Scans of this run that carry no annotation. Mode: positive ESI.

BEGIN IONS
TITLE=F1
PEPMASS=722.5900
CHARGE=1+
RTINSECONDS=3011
184.0096 100
185.0080 32
185.9928 12
359.2201 7
364.2174 23
598.5698 5
663.4637 18
704.5061 5
705.4903 5
END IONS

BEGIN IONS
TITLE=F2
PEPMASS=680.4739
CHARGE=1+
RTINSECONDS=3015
184.0688 11
311.2791 59
323.2338 8
369.3815 14
370.4075 13
535.6186 7
539.5591 12
567.4137 6
568.5072 11
623.5418 7
624.4208 100
625.6717 5
662.5189 37
663.4598 33
END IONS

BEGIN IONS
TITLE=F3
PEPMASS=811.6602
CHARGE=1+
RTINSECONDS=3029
184.0008 100
184.9322 5
628.5356 12
751.5260 11
752.5195 66
753.5386 10
793.6512 23
END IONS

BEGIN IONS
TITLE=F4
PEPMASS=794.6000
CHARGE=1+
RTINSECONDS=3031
184.0043 100
526.3115 5
639.5786 4
653.5443 60
735.5327 11
751.5236 9
END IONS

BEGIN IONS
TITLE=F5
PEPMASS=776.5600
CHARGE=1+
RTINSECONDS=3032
184.0309 23
184.9821 4
385.2914 39
387.2903 4
390.2834 12
392.2812 100
392.9374 4
591.5618 6
635.5943 9
733.5599 7
758.6040 17
END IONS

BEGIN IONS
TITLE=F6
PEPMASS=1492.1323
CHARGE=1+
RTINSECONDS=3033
605.6532 9
704.7027 8
720.6850 11
732.5740 36
734.6703 7
745.6560 7
746.6094 100
747.5745 10
758.6755 6
760.5458 64
772.7316 13
774.6689 8
788.5990 7
1433.2134 6
END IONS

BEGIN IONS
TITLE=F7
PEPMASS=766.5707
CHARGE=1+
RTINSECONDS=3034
184.0116 43
361.2365 19
378.2720 37
389.2757 15
392.2926 4
406.2982 84
526.3372 4
625.5366 100
707.5297 14
723.5060 4
748.5874 19
END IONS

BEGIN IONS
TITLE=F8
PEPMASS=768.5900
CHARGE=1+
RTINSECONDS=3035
184.0068 21
627.5369 100
709.5389 10
725.5166 21
END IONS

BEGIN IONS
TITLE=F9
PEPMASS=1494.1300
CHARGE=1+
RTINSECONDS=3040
706.5005 17
720.6548 10
732.5607 23
733.5285 13
734.5632 82
746.6327 26
747.5868 32
748.6389 20
760.5699 100
761.6130 16
762.6359 22
774.6573 16
788.6121 24
1435.1635 12
END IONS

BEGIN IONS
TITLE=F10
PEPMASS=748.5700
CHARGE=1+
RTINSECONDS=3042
184.0271 35
185.0230 8
186.0261 3
364.2491 7
385.2449 3
605.5945 8
606.6129 13
607.5648 100
608.1879 5
END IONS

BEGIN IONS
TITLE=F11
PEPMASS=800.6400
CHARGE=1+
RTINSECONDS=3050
184.0164 100
184.9881 17
185.9919 6
659.5950 7
757.5453 19
END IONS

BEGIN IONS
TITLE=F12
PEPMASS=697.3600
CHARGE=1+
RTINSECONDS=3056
305.2796 15
323.2710 100
339.9834 22
680.2437 87
END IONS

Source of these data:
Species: Homo sapiens
Instrument: LTQ Orbitrap Velos
Preparation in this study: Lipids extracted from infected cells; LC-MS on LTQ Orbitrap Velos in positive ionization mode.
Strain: 2B4
Treatment: icSARS-CoV delta ORF6 mutant infection
Method: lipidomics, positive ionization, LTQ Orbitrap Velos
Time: 72 h post-infection
Material: cells
Dose: MOI 5
Title: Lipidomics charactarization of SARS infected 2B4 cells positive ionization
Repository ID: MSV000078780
